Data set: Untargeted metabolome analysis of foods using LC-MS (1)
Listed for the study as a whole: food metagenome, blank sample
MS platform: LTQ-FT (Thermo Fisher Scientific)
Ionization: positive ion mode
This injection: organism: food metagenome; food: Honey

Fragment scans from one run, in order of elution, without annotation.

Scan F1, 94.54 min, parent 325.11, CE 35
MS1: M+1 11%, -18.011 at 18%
308.3775 3
307.1993 27
288.9893 58
288.2148 5
270.9868 14
269.2160 51
268.1834 100
261.1890 2
258.8003 5
257.7136 2
253.1531 3
252.2402 1
247.1993 1
240.9471 1
213.2057 1
212.0702 3
184.2298 2
167.1985 1
162.8825 6
144.8660 3
127.1424 1

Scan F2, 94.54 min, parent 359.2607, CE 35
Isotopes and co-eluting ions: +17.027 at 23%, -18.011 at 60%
342.3549 1
341.3459 100
323.2856 3
315.3025 5
265.2589 13
255.0386 1
251.2484 29
206.9418 1
173.1456 2
162.9443 1
135.0085 3
121.1363 1

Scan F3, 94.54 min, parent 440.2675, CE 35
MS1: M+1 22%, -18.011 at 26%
425.4522 3
423.2658 13
422.0886 100
421.0518 17
409.3291 4
408.0016 5
405.3090 7
403.9862 3
396.2052 9
394.0442 13
390.9321 2
387.2395 4
379.3683 2
377.2314 6
376.4391 6
372.9882 9
369.2579 11
359.1667 3
357.4017 6
353.2990 29
351.0529 5
339.0564 6
309.8370 4
301.2941 5
299.1502 3
295.1200 3
268.0510 8
255.0319 4
239.1329 10
229.0107 5
215.2616 4
199.0601 3
187.2292 4
173.0196 6
159.0387 2
149.1907 3

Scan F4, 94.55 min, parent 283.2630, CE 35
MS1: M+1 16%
265.2625 100
248.1950 2
242.0035 1
237.2201 3
229.2091 1
227.2738 2
225.0427 14
223.0352 3
213.2543 2
209.1187 2
206.8298 9
199.0508 3
195.0145 3
192.9862 3
191.2388 3
185.2193 1
183.0159 4
177.1567 4
170.9875 5
169.1820 5
167.0288 1
164.9319 4
156.8329 1
149.1152 4
138.9410 4
137.1369 6
129.1666 2
126.9202 1
125.0685 3
109.1457 4
106.8667 3
97.0367 3
94.9351 7
89.0562 2
84.8649 1
81.1145 2

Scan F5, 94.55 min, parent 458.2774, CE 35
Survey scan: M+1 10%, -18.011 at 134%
450.4593 8
441.4312 44
440.2295 100
439.4376 48
430.7151 4
428.1638 4
427.2549 92
424.3367 6
423.1727 4
422.5018 21
421.2700 13
415.3031 8
412.2253 36
409.3175 13
395.2764 3
394.2764 11
391.2981 12
382.7415 4
350.1355 23
313.0282 3
310.3294 5
295.2749 3
293.2324 14
272.1702 21
269.0448 10
258.9231 8
255.0721 12
233.1381 3
207.2331 5
204.8408 19
189.0353 3
175.0964 11
168.0731 5
160.8703 9
158.0329 3
140.8404 7

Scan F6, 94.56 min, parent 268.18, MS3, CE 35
212.2874 100

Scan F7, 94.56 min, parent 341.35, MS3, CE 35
323.2385 35
271.2191 6
251.2771 100
247.2144 18
233.3153 50
227.2407 2
215.0782 5
201.0867 4
187.0573 5
173.0735 27
168.8190 3
163.0187 2
161.1472 9
158.9878 7
146.7279 6
145.1438 4
136.7596 4
135.0363 26
133.1749 8
121.0663 8
108.7192 2
107.0290 6
104.9270 3

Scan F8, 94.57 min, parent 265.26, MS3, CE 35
247.2204 100
229.3461 7
219.2524 13
199.3478 4
191.1464 12
187.2860 13
168.9865 12
165.0361 11
163.1393 16
130.9315 8
121.1695 11
119.1333 10
109.0832 6

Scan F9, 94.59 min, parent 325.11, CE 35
307.1661 55
297.0533 6
288.8079 99
283.2086 2
270.9865 31
269.1767 65
268.1974 100
267.1513 1
257.2077 1
253.2690 3
247.1656 7
229.7864 2
228.9403 6
227.2076 9
223.2330 4
216.8715 2
213.1749 3
206.9645 4
199.1141 4
196.9397 5
193.0231 2
176.9513 3
162.8269 10
144.8639 4
139.1156 2
137.0717 2
130.8879 3

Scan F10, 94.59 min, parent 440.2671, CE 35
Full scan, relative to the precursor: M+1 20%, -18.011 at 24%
422.3107 100
413.3610 42
395.9264 22
386.9424 18
384.4308 16
353.3162 43
346.2118 24
325.2801 23
312.9680 16
299.0354 5
294.8244 6
277.3042 24
243.0792 14
237.1804 20
208.8526 17
187.0251 9
179.0515 7
171.0050 26
153.1191 32
135.1022 8
132.9670 13

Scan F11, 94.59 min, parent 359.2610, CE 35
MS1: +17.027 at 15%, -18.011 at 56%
341.2657 100
327.1082 1
313.1411 1
265.1916 12
251.2696 31
247.2456 6
239.2329 1
173.0150 1
159.1060 2

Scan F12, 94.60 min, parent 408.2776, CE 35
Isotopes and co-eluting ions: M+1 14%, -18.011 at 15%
390.9686 100
377.0265 38
359.2252 75
355.1540 14
343.0856 11
337.3011 72
299.1757 12
286.8498 52
265.2656 23
261.8698 50
239.8984 44
223.2773 17
195.1174 21
189.0257 28
184.9816 12

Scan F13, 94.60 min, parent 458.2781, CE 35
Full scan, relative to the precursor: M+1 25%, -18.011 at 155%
441.3044 13
440.1896 100
427.1374 4
426.3623 3
422.8431 7
421.3733 3
413.4504 2
371.1546 2
355.4398 2
318.9549 4
305.2835 4
267.2430 9
253.8973 7
242.1227 14
210.8794 4
205.0891 4
161.1007 7
151.1140 8
136.8647 7
136.0646 6

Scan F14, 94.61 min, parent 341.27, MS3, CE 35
323.2364 36
299.2728 6
282.1735 5
259.4165 3
255.2385 4
251.3474 99
249.3999 3
247.4430 30
245.2299 4
235.4461 3
233.2491 100
217.1108 5
215.1785 15
213.2633 3
201.1688 3
197.0080 4
187.1003 18
185.1059 12
175.1580 6
172.8287 14
168.9455 5
164.9486 3
163.1867 12
158.8561 17
150.8615 3
148.9168 19
147.1753 8
145.0956 4
137.2526 2
135.0571 32
123.1695 12
121.1057 14
110.9410 4
109.0240 20
107.1245 20
94.8813 4

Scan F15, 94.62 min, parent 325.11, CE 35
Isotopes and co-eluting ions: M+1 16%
307.0887 26
297.3120 1
288.8056 54
279.0343 2
276.3311 2
271.1506 8
269.2119 73
268.1284 100
265.1247 1
252.8840 12
247.2099 5
229.1300 2
225.0919 1
223.1737 2
217.0140 2
213.1630 1
212.0902 2
184.9872 3
183.0691 1
171.0011 3
162.9046 8
155.1548 2
126.8445 3
115.0298 1

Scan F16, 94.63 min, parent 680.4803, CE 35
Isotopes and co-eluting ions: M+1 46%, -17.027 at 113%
663.3868 11
662.5547 100
645.0659 10
637.5300 57
624.5254 39
572.9393 10
465.5625 28

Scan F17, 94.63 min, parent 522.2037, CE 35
505.3467 18
504.4548 54
503.6077 35
493.4700 66
487.1298 100
343.1891 23
324.9927 20
322.1123 25

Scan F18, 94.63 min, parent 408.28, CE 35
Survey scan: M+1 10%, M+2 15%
392.2537 19
390.8396 64
389.9889 100
377.2184 49
373.2716 18
359.4308 44
357.6731 15
356.7075 17
350.8975 20
343.1133 17
341.3400 56
313.2255 6
295.1042 6
290.7449 12
286.8134 8
282.2225 7
254.9846 19
251.1998 18
187.1056 4
173.1520 13
150.9370 9
149.0621 9
146.8956 23

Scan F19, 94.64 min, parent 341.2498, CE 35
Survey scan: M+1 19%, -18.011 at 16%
323.2999 100
313.2787 1
305.1803 20
299.3361 4
295.3255 15
275.0071 5
257.1913 4
253.1815 2
225.0112 2
221.0240 7
210.8462 4
187.0052 3
169.0177 11
160.8712 5
155.1320 3
147.0979 3
145.1646 5
143.0495 16
140.9109 2
134.9941 4

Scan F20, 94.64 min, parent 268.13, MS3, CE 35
252.0657 9
212.1378 100
196.1897 2
184.1714 5
166.0652 2

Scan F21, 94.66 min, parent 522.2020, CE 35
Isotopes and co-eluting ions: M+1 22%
504.8067 16
504.0370 100
494.0274 8
491.3032 16
487.0716 30
480.8926 8
478.2234 18
475.4316 10
458.2924 14
454.5032 10
447.4479 5
421.0762 7
388.8079 10
329.2797 8

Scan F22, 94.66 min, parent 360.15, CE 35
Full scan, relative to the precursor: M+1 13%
343.2359 9
342.2842 100
341.1946 35
329.2028 7
325.1170 82
324.0284 5
306.8853 6
289.0595 2
271.9370 3
270.7772 3
270.1301 2
258.9465 6
252.3075 9
251.2028 14
247.1548 3
185.0645 7
181.1742 5
179.9590 4
133.1144 2

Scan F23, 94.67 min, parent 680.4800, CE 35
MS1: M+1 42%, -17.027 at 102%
663.6190 40
663.0175 100
661.7482 43
619.1456 9
579.9659 27
571.6147 9
549.4348 31
536.4651 8
519.3327 58
463.7823 6
450.8579 11
422.0749 18

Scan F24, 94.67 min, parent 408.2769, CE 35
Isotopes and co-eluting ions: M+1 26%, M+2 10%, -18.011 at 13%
399.3429 7
391.0476 27
390.2396 100
377.1198 48
372.9376 5
364.7076 11
359.6891 2
359.0795 28
351.1015 8
343.3972 15
341.3337 8
339.2610 7
338.1967 3
319.3666 5
317.2442 9
309.0198 3
286.8677 13
285.2338 4
265.1006 5
258.0414 13
237.1979 7
181.1498 4
172.9474 3
138.8982 4
138.0210 10
129.0112 8

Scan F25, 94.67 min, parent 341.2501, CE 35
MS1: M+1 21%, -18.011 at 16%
332.7224 4
323.2690 100
305.2261 4
301.7162 2
299.3177 4
295.0051 1
290.1833 2
285.2979 2
283.2889 1
281.3140 1
251.1760 2
247.1411 7
229.0400 2
215.1648 2
211.2013 1
210.0757 1
205.1110 1
191.1204 1
187.0164 8
183.2235 5
179.0962 1
174.9803 1
173.1243 3
169.0980 4
163.1968 3
161.0539 2
159.1614 10
158.0714 3
154.9821 2
149.1415 3
142.9744 3
141.0276 2
136.9878 2
131.0041 3
121.0612 2
112.9190 3

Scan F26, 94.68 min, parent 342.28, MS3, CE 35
324.2663 75
251.9529 48
232.9299 48
216.9823 69
184.8886 100
173.1674 93
149.3822 39

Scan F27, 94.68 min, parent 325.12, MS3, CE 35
289.2217 20
288.6108 100
271.0706 40
210.8995 15

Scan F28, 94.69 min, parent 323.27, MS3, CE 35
305.2710 100
287.4840 18
281.2203 21
277.3777 10
267.1693 7
259.7835 17
249.4768 9
247.4469 16
240.3223 34
235.2708 12
223.1108 17
219.1603 7
182.8896 10
171.0003 3
169.0367 8
150.9224 27
147.2249 22
135.3765 23

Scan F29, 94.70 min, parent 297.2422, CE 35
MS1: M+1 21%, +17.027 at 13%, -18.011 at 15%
279.8554 1
279.1270 100
261.2983 2
254.9203 2
243.0395 2
239.2281 13
225.1699 1
221.0102 2
212.8055 1
197.1145 4
154.9110 2
152.9686 3
138.9402 3
121.0692 1
112.8468 1

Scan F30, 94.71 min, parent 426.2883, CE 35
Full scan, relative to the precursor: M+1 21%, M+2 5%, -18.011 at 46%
409.2738 31
408.2868 100
398.3754 6
395.6814 24
394.0999 8
390.7486 29
384.8781 5
379.3977 13
378.3204 10
373.0635 38
362.0675 9
357.1223 26
349.1121 12
339.2541 40
331.9468 11
331.0774 10
324.2177 12
290.2590 9
281.2476 41
250.0128 7
170.8133 4
150.9597 11
144.9166 20
133.0505 11
129.0272 12

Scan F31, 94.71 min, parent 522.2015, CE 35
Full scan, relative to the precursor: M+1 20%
505.3558 63
504.5954 100
503.3118 10
487.3282 28
463.7459 10
461.2340 30
459.3586 11
450.2220 32
449.3663 14
447.6720 42
443.2049 45
432.0764 38
424.1448 9
374.1047 12
351.3557 10
345.2343 24
328.8710 17
319.3572 52
315.3027 18
281.0410 10
278.2769 6
247.2594 29
238.9914 23
222.8250 23
196.8596 57
179.9975 11

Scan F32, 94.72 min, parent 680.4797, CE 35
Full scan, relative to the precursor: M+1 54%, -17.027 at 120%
663.2920 46
662.5291 9
644.4818 16
590.7530 8
578.3394 6
423.1213 13
411.8808 17
399.1284 42
398.0598 100
324.7042 5
294.0436 12
265.9496 16

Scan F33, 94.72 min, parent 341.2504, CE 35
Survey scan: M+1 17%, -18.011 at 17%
323.3299 100
311.2252 4
309.9593 2
299.1737 4
295.2068 6
291.0204 1
279.2739 6
276.3091 2
257.1428 3
245.0971 3
219.0006 3
215.2147 1
210.9917 19
205.2570 11
197.0139 3
187.1574 7
169.0292 5
159.1522 8
157.9474 2
131.0370 2

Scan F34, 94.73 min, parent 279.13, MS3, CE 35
261.3187 22
243.2216 17
237.3011 31
233.2810 10
223.3085 4
221.0767 100
219.1945 10
215.2796 5
213.4966 4
211.0854 2
207.0840 2
203.2242 37
197.0792 2
191.1090 2
189.2449 2
183.1324 40
182.4359 4
179.2560 2
175.1178 3
168.9675 7
165.3394 6
162.9184 2
161.0400 3
150.9907 2
147.0737 3
137.0169 9
133.1185 4
120.8614 5
119.2642 4
117.1501 3
110.8454 4
109.0772 9
99.0389 2
97.0491 15
94.9734 16
93.0245 3

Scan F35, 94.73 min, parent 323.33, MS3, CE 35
305.1760 100
295.4859 11
287.4001 20
257.0221 21
247.1868 64
245.3708 18
239.2703 38
219.2804 25
217.4992 26
207.1214 16
203.1789 36
182.9748 58
169.0055 52
164.8641 13
161.2766 20
145.0136 16
143.0346 8
136.8952 16
123.1976 11
121.1163 9
118.9102 12
106.8700 5
104.8607 6

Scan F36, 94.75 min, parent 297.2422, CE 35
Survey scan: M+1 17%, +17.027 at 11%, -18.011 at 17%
279.1790 100
261.2469 3
256.9345 1
243.2854 1
239.2210 18
237.2358 5
221.2731 3
210.9994 3
197.0392 6
153.0497 3
138.9903 5
132.8887 1
112.9338 2
96.9481 2

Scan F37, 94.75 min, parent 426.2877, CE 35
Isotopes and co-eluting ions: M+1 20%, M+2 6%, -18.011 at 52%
408.3884 18
379.9351 22
360.4293 64
282.2937 77
263.9424 100
257.8575 74
257.2117 52
152.9877 35

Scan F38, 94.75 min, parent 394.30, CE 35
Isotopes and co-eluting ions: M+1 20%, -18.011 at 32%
376.2841 100
363.2769 15
344.9303 30
327.0402 10
294.0703 16
278.2009 33
235.1298 23
166.0381 30

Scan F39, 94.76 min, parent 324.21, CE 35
306.1352 1
288.0219 2
268.2431 100
264.0860 1
212.1047 3

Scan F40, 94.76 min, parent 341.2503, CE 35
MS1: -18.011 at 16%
325.3028 100
307.3703 7
301.2848 3
297.2222 5
290.0283 3
285.3174 1
273.0367 2
251.2005 2
247.1671 2
243.0389 2
211.2656 1
153.1324 1
148.0882 2
145.0940 1
142.9460 1
123.0148 2
